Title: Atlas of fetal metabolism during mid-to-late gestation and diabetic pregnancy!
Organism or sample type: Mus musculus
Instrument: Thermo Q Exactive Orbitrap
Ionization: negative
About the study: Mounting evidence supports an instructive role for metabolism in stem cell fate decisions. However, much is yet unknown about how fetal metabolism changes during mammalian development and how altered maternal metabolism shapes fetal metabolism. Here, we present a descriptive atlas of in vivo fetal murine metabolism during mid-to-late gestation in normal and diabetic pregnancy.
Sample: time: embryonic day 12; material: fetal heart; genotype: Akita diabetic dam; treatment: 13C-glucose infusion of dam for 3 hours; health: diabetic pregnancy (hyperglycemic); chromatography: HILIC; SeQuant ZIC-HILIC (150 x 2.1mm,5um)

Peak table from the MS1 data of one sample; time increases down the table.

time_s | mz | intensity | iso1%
581 | 407.0087 | 1.8e4 | -
581 | 177.0417 | 1.5e4 | -
581 | 164.9848 | 1.3e4 | -
581 | 482.9766 | 1.2e4 | -
581 | 135.0494 | 1.2e4 | -
581 | 112.9978 | 1.1e4 | -
581 | 427.0238 | 9.9e3 | -
584 | 363.0184 | 1.2e5 | -
584 | 154.9971 | 9.3e4 | -
584 | 378.9800 | 8.7e4 | 25
584 | 519.0502 | 7.7e4 | 40
584 | 360.0083 | 7.7e4 | -
584 | 317.0980 | 6.3e4 | -
584 | 160.9607 | 6.2e4 | -
584 | 525.0703 | 6.2e4 | -
584 | 522.0599 | 4.0e4 | -
584 | 281.0035 | 3.7e4 | -
584 | 521.0568 | 3.2e4 | -
584 | 476.9570 | 3.0e4 | -
584 | 220.9821 | 2.7e4 | -
584 | 105.9344 | 2.6e4 | -
584 | 162.9673 | 2.5e4 | -
584 | 381.9904 | 2.1e4 | -
584 | 212.9534 | 2.0e4 | -
584 | 416.9649 | 1.9e4 | -
584 | 415.0748 | 1.8e4 | -
584 | 393.1074 | 1.8e4 | -
584 | 362.0149 | 1.7e4 | -
584 | 267.0458 | 1.6e4 | -
584 | 543.9332 | 1.5e4 | -
584 | 210.0033 | 1.3e4 | -
584 | 85.0029 | 1.2e4 | -
584 | 179.0185 | 1.1e4 | -
587 | 155.0083 | 4.1e4 | -
587 | 742.0664 | 3.4e4 | 33
587 | 385.0003 | 3.3e4 | -
587 | 275.0875 | 2.8e4 | -
587 | 470.1084 | 2.4e4 | -
587 | 373.0989 | 2.3e4 | -
587 | 135.0478 | 2.2e4 | -
587 | 400.9619 | 2.0e4 | -
587 | 498.9388 | 1.7e4 | -
587 | 336.9989 | 1.7e4 | -
587 | 96.9789 | 1.6e4 | -
587 | 647.9139 | 1.0e4 | -
591 | 241.0586 | 1.0e5 | -
591 | 182.9351 | 8.9e4 | -
591 | 184.9843 | 8.4e4 | -
591 | 208.0239 | 6.9e4 | -
591 | 274.1402 | 5.5e4 | -
591 | 349.0531 | 5.3e4 | -
591 | 225.0141 | 4.9e4 | -
591 | 215.0550 | 4.7e4 | -
591 | 235.0238 | 3.3e4 | -
591 | 136.0137 | 3.1e4 | -
591 | 179.0086 | 3.0e4 | -
591 | 187.9943 | 2.8e4 | -
591 | 302.1461 | 2.5e4 | -
591 | 625.9447 | 2.4e4 | -
591 | 165.0291 | 2.1e4 | -
591 | 235.0449 | 1.8e4 | -
591 | 164.0338 | 1.7e4 | -
591 | 252.9234 | 1.6e4 | -
591 | 227.0186 | 1.1e4 | -
594 | 223.0236 | 1.6e5 | 10
594 | 118.9971 | 9.9e4 | -
594 | 136.9606 | 6.6e4 | -
594 | 149.0076 | 5.2e4 | -
594 | 136.9481 | 3.0e4 | -
594 | 220.8986 | 2.9e4 | -
594 | 428.0147 | 2.3e4 | -
594 | 563.1109 | 1.8e4 | -
594 | 179.0338 | 1.8e4 | -
594 | 167.9429 | 1.5e4 | -
594 | 134.9240 | 1.1e4 | -
594 | 215.0464 | 9.6e3 | -
598 | 285.0720 | 1.9e5 | 13
598 | 118.9501 | 1.1e5 | -
598 | 158.9426 | 9.3e4 | -
598 | 288.0829 | 7.5e4 | -
598 | 154.9736 | 6.7e4 | -
598 | 325.0642 | 6.0e4 | -
598 | 151.0364 | 5.8e4 | -
598 | 224.9147 | 5.2e4 | -
598 | 286.0123 | 5.1e4 | -
598 | 152.9255 | 4.3e4 | -
598 | 238.9094 | 4.1e4 | -
598 | 224.0189 | 3.6e4 | -
598 | 192.9183 | 3.6e4 | -
598 | 283.0022 | 3.2e4 | -
598 | 260.8915 | 3.1e4 | -
598 | 423.0411 | 2.8e4 | -
598 | 130.0313 | 2.4e4 | -
598 | 176.9407 | 2.3e4 | -
598 | 222.9139 | 1.9e4 | -
598 | 258.8908 | 1.6e4 | -
598 | 196.9277 | 1.6e4 | -
598 | 254.8745 | 1.5e4 | -
598 | 174.9166 | 1.5e4 | -
598 | 330.0383 | 1.4e4 | -
